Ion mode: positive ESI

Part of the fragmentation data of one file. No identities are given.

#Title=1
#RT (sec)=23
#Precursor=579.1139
Product m/z | intensity (%)
----- | -----
236.9982 | 100
579.1141 | 22
132.9873 | 20
//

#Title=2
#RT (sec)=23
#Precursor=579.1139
Product m/z | intensity (%)
----- | -----
236.9983 | 100
132.9872 | 22
579.1138 | 21
//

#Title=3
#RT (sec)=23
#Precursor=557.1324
Product m/z | intensity (%)
----- | -----
365.1052 | 100
//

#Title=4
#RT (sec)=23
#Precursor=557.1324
Product m/z | intensity (%)
----- | -----
365.1053 | 100
//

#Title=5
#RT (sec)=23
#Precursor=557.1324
Product m/z | intensity (%)
----- | -----
365.1049 | 100
//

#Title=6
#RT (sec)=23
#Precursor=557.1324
Product m/z | intensity (%)
----- | -----
365.1053 | 100
//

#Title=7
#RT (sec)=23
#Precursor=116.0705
Product m/z | intensity (%)
----- | -----
116.0707 | 100
70.0652 | 73
//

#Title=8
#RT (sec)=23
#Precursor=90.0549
Product m/z | intensity (%)
----- | -----
44.0495 | 100
90.0550 | 20
//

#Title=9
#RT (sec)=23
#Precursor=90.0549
Product m/z | intensity (%)
----- | -----
44.0495 | 100
90.0550 | 21
//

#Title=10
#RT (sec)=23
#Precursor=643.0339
Product m/z | intensity (%)
----- | -----
643.0336 | 100
//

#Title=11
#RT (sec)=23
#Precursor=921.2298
Product m/z | intensity (%)
----- | -----
236.9983 | 100
132.9873 | 43
579.1112 | 15
//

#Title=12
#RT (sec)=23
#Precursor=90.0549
Product m/z | intensity (%)
----- | -----
44.0495 | 100
90.0550 | 19
//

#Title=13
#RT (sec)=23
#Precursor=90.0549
Product m/z | intensity (%)
----- | -----
44.0495 | 100
90.0550 | 21
//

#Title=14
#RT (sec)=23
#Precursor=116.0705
Product m/z | intensity (%)
----- | -----
116.0707 | 100
70.0652 | 69
//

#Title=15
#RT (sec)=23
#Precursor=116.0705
Product m/z | intensity (%)
----- | -----
116.0707 | 100
70.0652 | 70
//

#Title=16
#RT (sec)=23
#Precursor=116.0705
Product m/z | intensity (%)
----- | -----
116.0707 | 100
70.0652 | 70
//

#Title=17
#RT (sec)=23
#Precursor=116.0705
Product m/z | intensity (%)
----- | -----
116.0707 | 100
70.0652 | 72
//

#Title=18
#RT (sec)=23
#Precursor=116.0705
Product m/z | intensity (%)
----- | -----
116.0707 | 100
70.0652 | 71
//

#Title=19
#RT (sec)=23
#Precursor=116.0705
Product m/z | intensity (%)
----- | -----
116.0707 | 100
70.0652 | 72
//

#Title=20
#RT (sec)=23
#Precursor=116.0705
Product m/z | intensity (%)
----- | -----
116.0707 | 100
70.0652 | 72
//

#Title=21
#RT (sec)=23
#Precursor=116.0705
Product m/z | intensity (%)
----- | -----
116.0707 | 100
70.0652 | 78
//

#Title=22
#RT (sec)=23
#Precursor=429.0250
Product m/z | intensity (%)
----- | -----
236.9983 | 100
132.9873 | 19
103.0129 | 3
147.0032 | 2
//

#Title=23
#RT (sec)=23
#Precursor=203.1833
Product m/z | intensity (%)
----- | -----
203.1833 | 100
116.0704 | 24
//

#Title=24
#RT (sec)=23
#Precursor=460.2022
Product m/z | intensity (%)
----- | -----
118.0863 | 100
72.0808 | 35
//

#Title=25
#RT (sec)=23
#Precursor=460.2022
Product m/z | intensity (%)
----- | -----
118.0863 | 100
72.0808 | 40
//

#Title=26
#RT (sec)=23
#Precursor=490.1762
Product m/z | intensity (%)
----- | -----
148.0605 | 100
84.0444 | 93
102.0549 | 36
130.0497 | 35
//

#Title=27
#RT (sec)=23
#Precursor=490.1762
Product m/z | intensity (%)
----- | -----
84.0443 | 100
148.0604 | 82
//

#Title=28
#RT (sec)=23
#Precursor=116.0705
Product m/z | intensity (%)
----- | -----
70.0652 | 100
116.0706 | 46
//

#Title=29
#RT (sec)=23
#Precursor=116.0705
Product m/z | intensity (%)
----- | -----
70.0652 | 100
116.0706 | 46
//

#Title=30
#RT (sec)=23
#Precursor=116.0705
Product m/z | intensity (%)
----- | -----
70.0652 | 100
116.0707 | 45
//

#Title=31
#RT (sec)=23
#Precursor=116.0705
Product m/z | intensity (%)
----- | -----
70.0652 | 100
116.0707 | 44
//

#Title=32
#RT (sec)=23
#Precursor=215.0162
Product m/z | intensity (%)
----- | -----
215.0165 | 100
197.0062 | 1
//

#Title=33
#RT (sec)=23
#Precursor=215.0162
Product m/z | intensity (%)
----- | -----
215.0164 | 100
197.0056 | 1
//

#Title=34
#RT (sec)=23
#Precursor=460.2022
Product m/z | intensity (%)
----- | -----
118.0863 | 100
72.0808 | 37
//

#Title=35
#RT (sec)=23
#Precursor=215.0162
Product m/z | intensity (%)
----- | -----
215.0164 | 100
197.0062 | 1
//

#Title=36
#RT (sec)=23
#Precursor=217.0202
Product m/z | intensity (%)
----- | -----
217.0209 | 100
116.0707 | 9
70.0652 | 8
//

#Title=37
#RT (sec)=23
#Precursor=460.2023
Product m/z | intensity (%)
----- | -----
118.0863 | 100
72.0808 | 34
//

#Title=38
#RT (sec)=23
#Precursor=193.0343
Product m/z | intensity (%)
----- | -----
193.0343 | 100
147.0288 | 49
//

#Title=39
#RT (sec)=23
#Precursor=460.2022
Product m/z | intensity (%)
----- | -----
72.0808 | 100
118.0863 | 66
55.0543 | 5
//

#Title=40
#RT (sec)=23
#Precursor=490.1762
Product m/z | intensity (%)
----- | -----
148.0606 | 100
130.0500 | 15
//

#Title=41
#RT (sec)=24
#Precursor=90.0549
Product m/z | intensity (%)
----- | -----
44.0495 | 100
90.0550 | 60
//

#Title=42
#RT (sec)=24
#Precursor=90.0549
Product m/z | intensity (%)
----- | -----
44.0495 | 100
90.0550 | 61
//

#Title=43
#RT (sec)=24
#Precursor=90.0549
Product m/z | intensity (%)
----- | -----
44.0495 | 100
90.0550 | 63
//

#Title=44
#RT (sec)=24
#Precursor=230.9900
Product m/z | intensity (%)
----- | -----
230.9902 | 100
116.0706 | 38
//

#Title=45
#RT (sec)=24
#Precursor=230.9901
Product m/z | intensity (%)
----- | -----
230.9902 | 100
116.0708 | 19
//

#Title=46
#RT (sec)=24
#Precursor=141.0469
Product m/z | intensity (%)
----- | -----
141.0469 | 100
141.0340 | 19
141.0692 | 1
141.0754 | 1
//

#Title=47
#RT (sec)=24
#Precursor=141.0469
Product m/z | intensity (%)
----- | -----
141.0469 | 100
141.0339 | 20
141.0692 | 1
141.0753 | 1
//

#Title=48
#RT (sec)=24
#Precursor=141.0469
Product m/z | intensity (%)
----- | -----
141.0473 | 100
141.0342 | 84
//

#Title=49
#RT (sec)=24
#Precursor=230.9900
Product m/z | intensity (%)
----- | -----
70.0652 | 100
116.0705 | 90
84.0809 | 81
//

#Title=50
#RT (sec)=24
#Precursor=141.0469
Product m/z | intensity (%)
----- | -----
141.0473 | 100
123.0234 | 4
97.0311 | 2
113.0262 | 1
//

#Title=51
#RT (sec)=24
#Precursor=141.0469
Product m/z | intensity (%)
----- | -----
141.0473 | 100
123.0234 | 4
97.0311 | 2
113.0262 | 1
//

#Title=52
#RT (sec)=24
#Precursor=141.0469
Product m/z | intensity (%)
----- | -----
141.0473 | 100
123.0234 | 6
97.0311 | 3
113.0260 | 3
//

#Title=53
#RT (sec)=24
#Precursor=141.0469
Product m/z | intensity (%)
----- | -----
141.0473 | 100
123.0234 | 8
113.0260 | 5
97.0311 | 4
//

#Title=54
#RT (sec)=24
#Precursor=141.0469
Product m/z | intensity (%)
----- | -----
141.0473 | 100
113.0260 | 20
123.0234 | 18
97.0311 | 13
113.9638 | 6
//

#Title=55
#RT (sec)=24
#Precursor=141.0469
Product m/z | intensity (%)
----- | -----
141.0473 | 100
123.0234 | 7
113.0260 | 4
97.0310 | 3
//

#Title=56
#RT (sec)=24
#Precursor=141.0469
Product m/z | intensity (%)
----- | -----
141.0468 | 100
141.0339 | 21
141.0692 | 1
141.0752 | 1
//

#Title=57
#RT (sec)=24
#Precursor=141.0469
Product m/z | intensity (%)
----- | -----
141.0468 | 100
141.0339 | 21
141.0691 | 1
141.0753 | 1
//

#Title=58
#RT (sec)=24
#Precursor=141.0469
Product m/z | intensity (%)
----- | -----
141.0472 | 100
141.0343 | 78
141.0065 | 1
141.0103 | 1
//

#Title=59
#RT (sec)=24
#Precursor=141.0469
Product m/z | intensity (%)
----- | -----
141.0473 | 100
113.9637 | 1
//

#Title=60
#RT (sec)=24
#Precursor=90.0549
Product m/z | intensity (%)
----- | -----
44.0495 | 100
90.0550 | 64
//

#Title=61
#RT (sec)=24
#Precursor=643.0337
Product m/z | intensity (%)
----- | -----
451.0036 | 100
258.9801 | 49
154.9692 | 49
236.9984 | 10
//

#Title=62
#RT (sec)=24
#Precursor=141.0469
Product m/z | intensity (%)
----- | -----
141.0469 | 100
141.0340 | 20
141.0693 | 1
141.0751 | 1
//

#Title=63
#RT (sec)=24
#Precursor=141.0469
Product m/z | intensity (%)
----- | -----
141.0468 | 100
141.0339 | 20
141.0691 | 1
141.0749 | 1
//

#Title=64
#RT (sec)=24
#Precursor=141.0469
Product m/z | intensity (%)
----- | -----
141.0472 | 100
141.0343 | 82
141.0115 | 1
//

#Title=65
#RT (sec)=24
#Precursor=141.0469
Product m/z | intensity (%)
----- | -----
141.0472 | 100
141.0343 | 78
//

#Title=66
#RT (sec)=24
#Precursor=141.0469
Product m/z | intensity (%)
----- | -----
141.0473 | 100
113.9637 | 1
//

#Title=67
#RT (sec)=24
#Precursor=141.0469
Product m/z | intensity (%)
----- | -----
141.0473 | 100
92.1102 | 5
113.9638 | 5
//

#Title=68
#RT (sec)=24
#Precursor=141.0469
Product m/z | intensity (%)
----- | -----
141.0473 | 100
92.1102 | 6
113.9637 | 3
//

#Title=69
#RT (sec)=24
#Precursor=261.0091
Product m/z | intensity (%)
----- | -----
261.0093 | 100
145.0347 | 28
189.0245 | 27
171.0140 | 21
199.0089 | 18
127.0241 | 13
217.0193 | 13
117.0397 | 12
//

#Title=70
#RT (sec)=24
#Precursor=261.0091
Product m/z | intensity (%)
----- | -----
261.0092 | 100
145.0347 | 29
189.0245 | 28
171.0139 | 20
199.0089 | 18
127.0240 | 13
117.0397 | 11
217.0194 | 11
//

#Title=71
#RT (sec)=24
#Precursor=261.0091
Product m/z | intensity (%)
----- | -----
261.0092 | 100
145.0347 | 30
189.0245 | 27
171.0140 | 18
//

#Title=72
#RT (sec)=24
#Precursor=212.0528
Product m/z | intensity (%)
----- | -----
212.0528 | 100
//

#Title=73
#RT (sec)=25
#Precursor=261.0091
Product m/z | intensity (%)
----- | -----
261.0090 | 100
//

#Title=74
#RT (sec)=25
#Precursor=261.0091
Product m/z | intensity (%)
----- | -----
145.0347 | 100
117.0397 | 97
261.0093 | 82
189.0245 | 54
86.9927 | 50
119.0190 | 47
105.0033 | 45
171.0139 | 45
99.0291 | 34
199.0086 | 29
127.0241 | 29
//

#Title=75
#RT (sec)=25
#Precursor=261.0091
Product m/z | intensity (%)
----- | -----
145.0346 | 100
117.0397 | 98
86.9927 | 60
261.0092 | 58
189.0244 | 51
119.0190 | 48
171.0139 | 47
99.0291 | 45
127.0240 | 41
105.0032 | 34
199.0087 | 31
101.0083 | 30
//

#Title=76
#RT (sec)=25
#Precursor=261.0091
Product m/z | intensity (%)
----- | -----
261.0093 | 100
145.0347 | 25
189.0245 | 24
171.0140 | 18
199.0090 | 17
127.0242 | 11
217.0194 | 11
117.0396 | 10
//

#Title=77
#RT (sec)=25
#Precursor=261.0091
Product m/z | intensity (%)
----- | -----
261.0093 | 100
145.0347 | 32
189.0245 | 29
171.0140 | 23
199.0089 | 19
127.0241 | 14
217.0193 | 13
117.0397 | 12
99.0292 | 9
//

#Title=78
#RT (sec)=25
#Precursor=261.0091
Product m/z | intensity (%)
----- | -----
261.0092 | 100
145.0347 | 30
189.0245 | 26
171.0137 | 16
199.0088 | 15
217.0193 | 13
117.0396 | 12
//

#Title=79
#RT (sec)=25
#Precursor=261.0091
Product m/z | intensity (%)
----- | -----
261.0093 | 100
145.0348 | 27
189.0245 | 24
171.0139 | 17
199.0088 | 14
//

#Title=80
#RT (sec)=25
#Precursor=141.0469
Product m/z | intensity (%)
----- | -----
141.0473 | 100
123.0234 | 7
113.0260 | 4
97.0311 | 4
//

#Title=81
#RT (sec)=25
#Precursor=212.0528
Product m/z | intensity (%)
----- | -----
212.0530 | 100
70.0652 | 100
//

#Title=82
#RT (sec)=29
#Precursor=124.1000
Product m/z | intensity (%)
----- | -----
77.0913 | 100
124.1001 | 29
59.0677 | 3
78.0671 | 2
//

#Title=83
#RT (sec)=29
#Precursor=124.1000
Product m/z | intensity (%)
----- | -----
77.0913 | 100
124.1002 | 28
78.0672 | 4
59.0677 | 2
//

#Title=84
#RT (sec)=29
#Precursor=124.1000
Product m/z | intensity (%)
----- | -----
77.0913 | 100
124.1001 | 26
78.0672 | 4
//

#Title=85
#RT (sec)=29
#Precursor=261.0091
Product m/z | intensity (%)
----- | -----
145.0346 | 100
117.0397 | 97
261.0092 | 72
189.0244 | 51
86.9927 | 50
119.0189 | 46
171.0139 | 43
105.0032 | 35
//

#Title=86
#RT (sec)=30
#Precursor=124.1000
Product m/z | intensity (%)
----- | -----
118.0862 | 100
124.1000 | 5
119.0896 | 5
//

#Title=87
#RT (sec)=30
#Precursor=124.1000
Product m/z | intensity (%)
----- | -----
77.0913 | 100
59.0677 | 12
124.1002 | 9
78.0671 | 2
//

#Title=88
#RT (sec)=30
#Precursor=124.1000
Product m/z | intensity (%)
----- | -----
77.0913 | 100
59.0677 | 12
124.1001 | 9
78.0672 | 4
60.0566 | 2
//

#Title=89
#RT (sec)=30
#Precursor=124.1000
Product m/z | intensity (%)
----- | -----
77.0913 | 100
59.0677 | 12
124.1001 | 9
78.0672 | 4
//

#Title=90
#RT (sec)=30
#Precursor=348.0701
Product m/z | intensity (%)
----- | -----
136.0619 | 100
348.0705 | 49
//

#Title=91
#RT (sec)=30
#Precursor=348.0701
Product m/z | intensity (%)
----- | -----
136.0618 | 100
348.0705 | 57
97.0283 | 4
//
